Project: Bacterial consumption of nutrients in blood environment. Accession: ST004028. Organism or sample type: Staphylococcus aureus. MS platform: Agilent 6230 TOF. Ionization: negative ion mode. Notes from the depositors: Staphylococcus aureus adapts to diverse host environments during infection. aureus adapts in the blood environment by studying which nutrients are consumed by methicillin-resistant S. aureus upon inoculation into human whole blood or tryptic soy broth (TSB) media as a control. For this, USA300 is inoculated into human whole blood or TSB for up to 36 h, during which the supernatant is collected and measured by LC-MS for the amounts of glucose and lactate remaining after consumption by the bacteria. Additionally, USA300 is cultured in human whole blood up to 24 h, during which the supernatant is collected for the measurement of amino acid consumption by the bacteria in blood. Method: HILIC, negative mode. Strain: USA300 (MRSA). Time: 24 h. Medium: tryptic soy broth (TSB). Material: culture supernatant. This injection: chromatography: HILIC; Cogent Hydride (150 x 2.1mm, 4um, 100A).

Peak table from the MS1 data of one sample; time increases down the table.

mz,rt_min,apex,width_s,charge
407.168,13.46,5.2e3,53,-
1050.982,13.50,8.1e3,14,2
204.964,13.51,5.7e3,12,-
210.963,13.53,2.1e4,40,-
298.924,13.55,7.0e3,9,-
267.848,13.56,1.1e4,146,-
135.029,13.58,5.2e3,207,-
265.851,13.60,1.6e4,151,-
154.910,13.60,6.9e3,7,-
256.821,13.63,1.4e4,139,-
280.936,13.63,1.1e4,149,-
246.928,13.66,1.6e4,112,-
153.867,13.68,1.1e4,139,-
249.856,13.68,7.4e3,94,-
260.816,13.68,5.3e3,139,-
296.977,13.71,1.3e4,134,-
210.960,13.73,1.9e4,7,-
203.844,13.73,6.4e3,141,-
254.946,13.73,5.1e3,10,-
163.896,13.75,8.9e3,150,-
288.945,13.75,7.1e3,10,-
299.837,13.78,1.2e4,140,-
236.964,13.78,7.7e3,12,-
209.833,13.81,2.0e4,141,-
261.813,13.81,9.0e3,140,-
252.982,13.81,6.6e3,26,-
253.828,13.83,1.1e4,142,-
201.801,13.88,5.8e3,140,-
90.146,13.91,1.1e4,20,-
296.907,13.93,1.2e4,113,-
192.938,13.93,5.7e3,64,-
236.965,14.00,8.3e3,11,-
230.900,14.00,6.5e3,7,-
1021.654,14.01,8.9e3,17,-
155.866,14.01,8.7e3,143,-
208.932,14.03,3.9e4,23,-
316.835,14.03,5.2e3,44,-
414.979,14.11,5.9e3,28,-
332.924,14.11,5.4e3,140,-
230.948,14.13,1.2e4,13,-
212.963,14.13,7.1e3,17,-
301.834,14.15,8.6e3,126,-
174.976,14.23,7.5e3,14,-
1021.669,14.26,8.5e3,15,-
157.864,14.26,6.2e3,146,-
236.966,14.28,8.9e3,16,-
364.903,14.28,5.3e3,11,-
111.883,14.30,8.8e3,14,-
268.800,14.31,5.4e3,57,-
222.894,14.33,6.0e3,18,-
346.889,14.36,5.7e3,75,-
103.973,14.36,5.1e3,84,-
230.952,14.38,1.1e4,13,-
169.833,14.41,1.2e4,122,-
192.941,14.41,5.7e3,13,-
298.912,14.43,6.0e3,19,-
364.906,14.45,5.1e3,18,-
212.965,14.46,6.8e3,11,-
154.971,14.48,5.1e3,62,-
298.908,14.51,6.3e3,16,-
111.884,14.53,8.6e3,10,-
414.976,14.53,5.7e3,26,-
230.953,14.55,1.1e4,104,-
174.979,14.55,7.2e3,11,-
243.821,14.56,7.2e3,141,-
236.965,14.61,8.1e3,11,-
116.928,14.63,9.5e3,145,-
213.879,14.68,7.8e3,120,-
91.628,14.73,5.3e3,8,-
90.151,14.76,1.1e4,15,-
340.925,14.76,9.4e3,129,-
135.970,14.80,2.7e4,138,-
252.981,14.80,6.4e3,57,-
154.899,14.81,6.1e3,53,-
1021.663,14.83,8.1e3,18,-
1038.000,14.83,7.1e3,49,-
124.991,14.85,5.8e3,125,-
408.909,14.85,5.7e3,121,-
237.979,14.90,6.3e3,28,-
212.964,14.95,5.8e3,26,-
424.904,14.95,5.3e3,97,-
346.889,14.96,5.4e3,41,-
472.926,14.98,5.8e3,86,-
236.964,15.08,7.9e3,20,-
167.835,15.10,9.4e3,121,-
424.900,15.10,5.2e3,8,-
1021.637,15.13,8.0e3,17,-
252.982,15.15,6.1e3,30,-
173.830,15.15,6.0e3,113,-
212.964,15.16,5.1e3,18,-
174.976,15.18,6.9e3,11,-
218.959,15.20,8.6e3,12,-
111.885,15.23,8.3e3,15,-
171.831,15.25,1.0e4,119,-
269.130,15.25,5.5e3,86,-
137.007,15.30,6.3e3,57,-
298.908,15.30,5.7e3,30,-
90.147,15.33,1.1e4,13,-
316.836,15.33,5.2e3,15,-
163.840,15.35,1.4e4,140,-
195.810,15.40,4.0e4,140,-
168.835,15.40,3.4e4,116,-
199.804,15.40,2.5e4,140,-
317.830,15.40,2.0e4,137,1
236.964,15.41,6.7e3,6,-
238.858,15.43,2.4e4,121,-
315.832,15.45,2.9e4,136,-
174.980,15.45,8.0e3,16,-
319.828,15.45,6.1e3,137,-
1055.885,15.45,6.0e3,120,-
158.845,15.46,3.0e4,140,-
189.857,15.46,2.3e4,112,-
240.854,15.46,1.5e4,120,-
176.827,15.46,6.1e3,107,-
357.918,15.46,5.2e3,102,-
187.860,15.48,3.8e4,110,-
174.828,15.48,2.1e4,114,-
175.980,15.48,2.0e4,123,-
424.904,15.48,5.5e3,30,-
172.830,15.50,4.2e4,116,-
414.973,15.50,6.3e3,49,-
222.897,15.51,6.2e3,18,-
357.030,15.51,5.8e3,11,-
1038.000,15.53,7.3e3,47,-
235.032,15.56,6.2e3,50,-
57.976,15.60,1.4e4,24,-
248.039,15.61,9.4e3,180,-
357.133,15.61,5.4e3,17,-
164.942,15.63,1.5e4,42,-
129.975,15.63,1.3e4,17,-
90.148,15.63,1.1e4,17,-
238.930,15.63,1.1e4,573,-
153.973,15.63,6.8e3,25,-
103.974,15.65,7.9e3,27,-
204.969,15.65,7.0e3,27,-
154.972,15.65,6.2e3,32,-
298.897,15.65,5.1e3,4,-
296.902,15.66,9.3e3,7,-
174.957,15.66,7.4e3,7,-
288.860,15.66,7.2e3,174,-
286.862,15.66,7.1e3,281,-
286.027,15.66,6.7e3,13,-
232.922,15.71,5.3e3,15,-
154.902,15.73,6.9e3,17,-
63.984,15.76,9.3e3,240,-
111.885,15.76,8.8e3,21,-
210.964,15.78,4.1e4,499,-
366.920,15.78,5.9e3,6,-
90.149,15.88,1.1e4,7,-
357.026,15.88,6.7e3,7,-
408.906,15.88,6.2e3,92,-
265.854,15.88,6.0e3,20,-
366.914,15.88,5.5e3,7,-
298.912,15.90,5.6e3,21,-
296.905,15.93,1.1e4,137,-
240.954,15.93,8.1e3,8,-
253.829,15.96,6.2e3,82,-
342.933,15.98,8.0e3,99,-
154.895,16.01,6.9e3,7,-
390.905,16.08,5.7e3,297,-
111.886,16.10,8.1e3,13,-
265.858,16.11,5.5e3,29,-
174.973,16.13,6.3e3,23,-
351.079,16.15,6.1e3,21,-
346.893,16.15,6.1e3,60,-
90.152,16.16,1.1e4,6,-
298.907,16.16,5.4e3,10,-
63.987,16.20,7.2e3,7,-
1037.998,16.20,6.6e3,18,-
211.931,16.25,6.4e3,103,-
212.928,16.31,6.3e3,53,-
154.895,16.36,7.2e3,22,-
268.903,16.36,5.2e3,78,-
90.146,16.41,1.1e4,9,-
357.024,16.41,5.8e3,32,-
240.951,16.46,5.9e3,7,-
366.919,16.49,7.3e3,21,-
1037.999,16.49,7.2e3,14,-
254.955,16.49,5.3e3,26,-
332.923,16.49,5.3e3,14,-
270.801,16.68,5.4e3,49,-
1021.644,16.71,8.5e3,11,-
154.897,16.86,6.6e3,25,-
1021.680,16.91,8.3e3,7,-
254.957,16.96,5.3e3,29,-
414.971,17.01,5.9e3,57,-
154.894,17.04,6.4e3,8,-
1021.673,17.13,8.2e3,10,-
111.891,17.16,7.9e3,12,-
212.929,17.16,5.4e3,36,-
90.147,17.18,1.1e4,8,-
1021.657,17.23,8.7e3,8,-
242.850,17.24,5.3e3,58,-
357.022,17.24,5.1e3,19,-
1021.640,17.36,8.0e3,8,-
154.890,17.36,6.9e3,30,-
254.958,17.39,5.5e3,22,-
90.153,17.44,1.0e4,11,-
357.011,17.46,5.3e3,7,-
288.859,17.48,7.2e3,66,-
